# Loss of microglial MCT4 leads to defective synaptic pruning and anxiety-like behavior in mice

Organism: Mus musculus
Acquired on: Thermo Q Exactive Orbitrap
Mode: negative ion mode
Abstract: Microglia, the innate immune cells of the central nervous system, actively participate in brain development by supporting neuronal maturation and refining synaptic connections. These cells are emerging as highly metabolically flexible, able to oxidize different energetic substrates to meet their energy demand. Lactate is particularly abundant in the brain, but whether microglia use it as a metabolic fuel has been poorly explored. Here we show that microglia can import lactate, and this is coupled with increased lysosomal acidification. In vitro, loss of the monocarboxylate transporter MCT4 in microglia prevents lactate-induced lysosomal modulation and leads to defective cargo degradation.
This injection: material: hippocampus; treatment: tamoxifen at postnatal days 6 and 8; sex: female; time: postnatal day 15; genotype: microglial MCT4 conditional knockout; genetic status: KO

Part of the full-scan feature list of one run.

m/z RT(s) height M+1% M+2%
250.955 47 2.8e4 - -
608.900 47 2.7e4 - -
498.902 47 2.7e4 - -
414.904 47 2.7e4 - -
512.881 47 2.6e4 - -
524.938 47 2.6e4 - -
430.935 47 2.5e4 - -
345.015 47 2.4e4 - -
332.958 47 2.4e4 - -
442.992 47 2.4e4 - -
514.876 47 2.3e4 - -
364.888 47 2.3e4 - -
428.977 47 2.0e4 - -
362.930 47 2.0e4 - -
378.885 47 1.9e4 - -
373.010 47 1.7e4 - -
566.889 47 1.7e4 - -
498.844 47 1.6e4 - -
542.928 47 1.4e4 - -
594.884 47 1.4e4 - -
250.938 47 1.3e4 - -
130.993 47 1.3e4 - -
582.805 47 1.2e4 - -
334.916 47 1.2e4 - -
362.890 47 1.0e5 - -
137.995 47 9.9e4 - -
264.971 47 9.4e4 - -
403.000 47 9.2e4 - -
338.929 47 8.8e4 - -
291.007 47 8.4e4 - -
458.909 47 8.4e4 - -
474.940 47 7.7e4 - -
388.984 47 7.4e4 - -
227.101 47 7.3e4 - -
292.966 47 7.3e4 - -
308.940 47 6.9e4 - -
212.957 47 6.4e4 - -
460.925 47 6.2e4 - -
444.893 47 6.2e4 - -
516.950 47 5.6e4 - -
540.912 47 5.5e4 - -
458.966 47 5.4e4 - -
490.914 47 5.2e4 - -
210.962 47 5.1e4 - -
460.867 47 5.1e4 - -
542.871 47 4.9e4 - -
502.935 47 4.7e4 - -
450.922 47 4.7e4 - -
390.943 47 4.6e4 - -
348.932 47 4.4e4 - -
394.935 47 4.3e4 - -
85.039 47 4.3e4 - -
556.886 47 4.3e4 - -
229.059 47 4.1e4 - -
476.898 47 4.0e4 - -
500.977 47 3.9e4 - -
243.075 47 3.7e4 - -
364.906 47 3.6e4 - -
624.873 47 3.5e4 - -
354.942 47 3.4e4 - -
486.961 47 3.3e4 - -
374.968 47 3.1e4 - -
640.846 47 3.1e4 - -
266.929 47 3.1e4 - -
296.958 47 3.0e4 - -
528.855 47 2.8e4 - -
380.919 47 2.6e4 - -
436.946 47 2.6e4 - -
276.992 47 2.6e4 - -
240.973 47 2.6e4 - -
572.860 47 2.6e4 - -
462.883 47 2.5e4 - -
422.930 47 2.4e4 - -
387.026 47 2.3e4 - -
488.919 47 2.2e4 - -
638.889 47 2.1e4 - -
472.946 47 2.1e4 - -
610.858 47 2.1e4 - -
378.961 47 2.1e4 - -
622.915 47 2.0e4 - -
256.966 47 1.9e4 - -
582.864 47 1.8e4 - -
544.828 47 1.8e4 - -
486.844 47 1.7e4 - -
614.928 47 1.7e4 - -
504.894 47 1.6e4 - -
462.865 47 1.6e4 - -
462.923 47 1.6e4 - -
460.907 47 1.6e4 - -
446.891 47 1.5e4 - -
492.873 47 1.5e4 - -
406.955 47 1.4e4 - -
556.944 47 1.4e4 - -
422.891 47 1.3e4 - -
436.927 47 1.3e4 - -
127.995 47 1.3e4 - -
534.884 47 1.3e4 - -
113.992 47 1.3e4 - -
572.918 47 1.3e4 - -
462.846 47 1.2e4 - -
476.862 47 1.1e4 - -
394.878 47 1.1e4 - -
226.957 47 1.0e4 - -
310.934 48 8.6e4 - -
240.952 48 6.8e4 - -
392.880 48 4.8e4 - -
474.883 48 4.8e4 - -
408.911 48 4.5e4 - -
406.916 48 3.7e4 - -
436.906 48 3.2e4 - -
558.844 48 3.1e4 - -
532.925 48 3.0e4 - -
654.862 48 2.6e4 - -
432.873 48 2.6e4 - -
518.909 48 2.5e4 - -
378.904 48 2.3e4 - -
324.914 48 2.2e4 - -
226.936 48 1.6e4 - -
340.927 48 1.6e4 - -
612.855 48 1.6e4 - -
312.932 48 1.5e4 - -
626.830 48 1.5e4 - -
530.852 48 1.4e4 - -
364.945 48 1.3e4 - -
516.835 48 1.2e4 - -
506.888 48 1.2e4 - -
394.895 48 3.4e4 - -
490.857 48 1.9e4 - -
476.841 48 1.6e4 - -
296.918 49 5.3e4 - -
378.865 49 4.0e4 - -
296.901 49 2.8e4 - -
256.947 49 2.5e4 - -
446.851 49 2.4e4 - -
418.857 49 2.3e4 - -
282.903 49 1.8e4 - -
380.880 49 1.6e4 - -
266.872 49 8.7e4 - -
288.875 49 8.6e4 - -
320.880 49 8.5e4 - -
320.822 49 8.1e4 - -
252.892 49 8.1e4 - -
334.895 49 5.9e4 - -
348.875 49 5.8e4 - -
306.864 49 4.9e4 - -
198.941 49 4.7e4 - -
162.946 49 4.5e4 - -
402.826 49 4.2e4 - -
282.886 49 3.8e4 - -
296.882 49 3.7e4 - -
336.854 49 3.6e4 - -
123.979 49 3.6e4 - -
102.961 49 3.5e4 - -
306.847 49 3.5e4 - -
146.951 49 3.4e4 - -
344.841 49 3.4e4 - -
388.810 49 3.2e4 - -
360.815 49 3.2e4 - -
372.836 49 3.1e4 - -
364.849 49 3.1e4 - -
334.859 49 3.0e4 - -
266.912 49 3.0e4 - -
418.821 49 3.0e4 - -
238.916 49 2.8e4 - -
374.831 49 2.8e4 - -
280.908 49 2.7e4 - -
240.875 49 2.4e4 - -
184.925 49 2.4e4 - -
388.867 49 2.4e4 - -
404.805 49 2.3e4 - -
322.820 49 2.3e4 - -
364.870 49 2.2e4 - -
380.863 49 2.0e4 - -
366.845 49 1.9e4 - -
254.890 49 1.8e4 - -
268.869 49 1.7e4 - -
242.931 49 1.7e4 - -
314.980 49 1.3e4 - -
342.825 49 9.8e4 - -
358.799 49 8.6e4 - -
336.817 49 7.3e4 - -
292.827 49 6.3e4 - -
334.838 49 5.2e4 - -
192.957 49 5.1e4 - -
282.866 49 4.5e4 - -
173.103 49 4.3e4 - -
278.852 49 4.2e4 - -
420.800 49 3.8e4 - -
398.791 49 3.6e4 - -
358.857 49 3.2e4 - -
404.825 49 3.1e4 - -
480.737 49 3.1e4 - -
322.840 49 2.8e4 - -
298.861 49 2.7e4 - -
374.773 49 2.7e4 - -
382.817 49 2.6e4 - -
224.901 49 2.6e4 - -
464.763 49 2.5e4 - -
266.892 49 2.5e4 - -
230.913 49 2.3e4 - -
